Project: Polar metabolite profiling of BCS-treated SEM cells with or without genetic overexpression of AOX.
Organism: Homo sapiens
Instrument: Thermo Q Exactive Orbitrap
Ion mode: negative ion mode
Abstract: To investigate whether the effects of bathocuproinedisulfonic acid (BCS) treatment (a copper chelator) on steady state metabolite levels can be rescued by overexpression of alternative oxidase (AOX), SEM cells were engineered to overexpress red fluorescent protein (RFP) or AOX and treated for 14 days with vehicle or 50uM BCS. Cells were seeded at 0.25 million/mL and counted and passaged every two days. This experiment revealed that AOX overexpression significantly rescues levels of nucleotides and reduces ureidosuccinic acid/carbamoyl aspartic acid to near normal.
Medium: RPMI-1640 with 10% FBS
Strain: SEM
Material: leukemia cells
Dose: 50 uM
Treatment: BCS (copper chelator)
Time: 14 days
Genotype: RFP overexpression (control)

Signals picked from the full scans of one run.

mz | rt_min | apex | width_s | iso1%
91.022 | 0.24 | 2.0e6 | 10 | -
91.022 | 0.38 | 2.1e6 | 7 | -
91.022 | 0.69 | 2.0e6 | 7 | -
91.022 | 0.91 | 2.3e6 | 7 | -
91.022 | 1.18 | 2.1e6 | 17 | -
91.022 | 1.29 | 2.1e6 | 8 | -
91.022 | 1.42 | 2.0e6 | 6 | -
885.555 | 1.73 | 9.1e6 | 7 | 53
339.200 | 1.73 | 5.3e6 | 7 | 21
788.550 | 1.73 | 5.2e6 | 9 | 48
654.304 | 1.73 | 3.4e6 | 6 | 33
325.184 | 1.75 | 2.5e7 | 8 | 19
91.022 | 1.75 | 2.2e6 | 37 | -
311.169 | 1.77 | 3.8e7 | 8 | 18
297.153 | 1.77 | 2.2e7 | 8 | 17
283.264 | 1.77 | 8.8e6 | 8 | 19
766.545 | 1.77 | 2.2e6 | 12 | 52
284.259 | 1.77 | 1.6e6 | 6 | -
722.516 | 1.77 | 1.5e6 | 9 | 26
378.956 | 1.79 | 1.7e6 | 10 | -
255.233 | 1.82 | 1.1e7 | 9 | 17
349.009 | 1.82 | 2.5e6 | 9 | 28
379.006 | 1.82 | 3.1e8 | 9 | 17
422.996 | 1.82 | 3.0e8 | 9 | 19
226.018 | 1.82 | 6.8e7 | 9 | 9
153.997 | 1.82 | 4.5e7 | 10 | 6
333.014 | 1.82 | 4.4e7 | 9 | 16
306.985 | 1.82 | 2.8e7 | 9 | 12
350.975 | 1.82 | 2.6e7 | 9 | 13
242.013 | 1.82 | 1.9e7 | 9 | 9
847.006 | 1.82 | 1.6e7 | 9 | 39
152.989 | 1.82 | 6.4e6 | 10 | -
336.327 | 1.82 | 5.1e6 | 8 | 20
347.034 | 1.82 | 5.1e6 | 9 | 19
364.987 | 1.82 | 4.5e6 | 9 | 17
332.006 | 1.82 | 4.4e6 | 9 | -
454.968 | 1.82 | 4.2e6 | 9 | 25
180.012 | 1.82 | 1.9e6 | 10 | -
265.029 | 1.82 | 1.8e6 | 8 | -
260.992 | 1.82 | 1.5e6 | 9 | 11
374.245 | 1.87 | 3.8e6 | 9 | 29
293.176 | 1.87 | 4.2e6 | 9 | 19
408.980 | 1.87 | 2.8e6 | 9 | 17
169.992 | 1.87 | 2.4e6 | 13 | -
820.575 | 1.87 | 2.0e6 | 21 | 55
274.002 | 1.87 | 1.7e6 | 6 | 11
309.170 | 1.90 | 1.8e6 | 8 | 15
549.959 | 1.91 | 3.7e6 | 9 | 24
547.962 | 1.94 | 8.8e6 | 9 | 25
171.139 | 1.97 | 2.8e6 | 12 | 12
157.123 | 2.02 | 1.1e7 | 9 | 9
165.041 | 2.04 | 1.8e6 | 10 | 4
192.049 | 2.07 | 8.0e6 | 9 | 11
333.091 | 2.07 | 5.6e6 | 6 | 16
289.101 | 2.07 | 1.7e6 | 6 | 16
143.108 | 2.09 | 4.8e6 | 10 | 7
242.176 | 2.19 | 2.9e7 | 6 | 14
129.092 | 2.22 | 4.7e6 | 7 | 8
457.053 | 2.22 | 2.1e6 | 6 | 21
153.023 | 2.22 | 1.4e6 | 4 | -
228.160 | 2.29 | 3.2e6 | 6 | 12
503.981 | 2.31 | 8.3e6 | 6 | 21
277.029 | 2.31 | 5.8e6 | 6 | 14
560.993 | 2.31 | 5.7e6 | 3 | 27
279.992 | 2.31 | 5.0e6 | 6 | 12
155.986 | 2.32 | 2.9e7 | 6 | 7
236.002 | 2.32 | 1.6e7 | 4 | 10
192.012 | 2.32 | 1.2e7 | 6 | 9
115.076 | 2.32 | 7.9e6 | 7 | 6
125.988 | 2.32 | 6.5e6 | 6 | 5
199.976 | 2.32 | 5.2e6 | 6 | 6
206.004 | 2.32 | 4.0e6 | 6 | 11
161.036 | 2.32 | 3.8e6 | 6 | 9
129.056 | 2.32 | 2.7e6 | 6 | 6
141.983 | 2.32 | 2.4e6 | 6 | 6
152.989 | 2.32 | 1.4e6 | 7 | -
259.031 | 2.34 | 6.8e6 | 6 | 27
422.996 | 2.34 | 2.8e6 | 3 | 17
379.006 | 2.34 | 2.7e6 | 3 | 17
135.056 | 2.34 | 2.6e6 | 6 | -
394.965 | 2.34 | 2.0e6 | 3 | 13
91.022 | 2.42 | 2.3e6 | 5 | -
381.981 | 2.54 | 4.8e6 | 14 | 14
91.022 | 2.59 | 2.6e6 | 6 | 3
94.980 | 2.62 | 2.0e6 | 72 | -
222.982 | 2.72 | 2.1e7 | 62 | -
446.971 | 2.72 | 1.8e7 | 50 | -
448.966 | 2.72 | 1.4e6 | 48 | -
170.001 | 2.77 | 7.6e6 | 17 | 8
164.989 | 2.82 | 6.0e6 | 100 | -
259.031 | 2.85 | 4.6e6 | 26 | -
148.994 | 2.87 | 4.6e7 | 90 | 7
120.999 | 2.87 | 1.1e7 | 88 | -
161.989 | 2.87 | 1.7e6 | 85 | 8
150.002 | 2.87 | 1.6e6 | 90 | 8
147.020 | 2.92 | 2.7e6 | 85 | -
94.980 | 2.92 | 2.3e6 | 26 | -
178.992 | 2.95 | 7.3e7 | 87 | 8
193.008 | 2.95 | 1.2e7 | 134 | -
447.974 | 2.95 | 3.1e6 | 50 | -
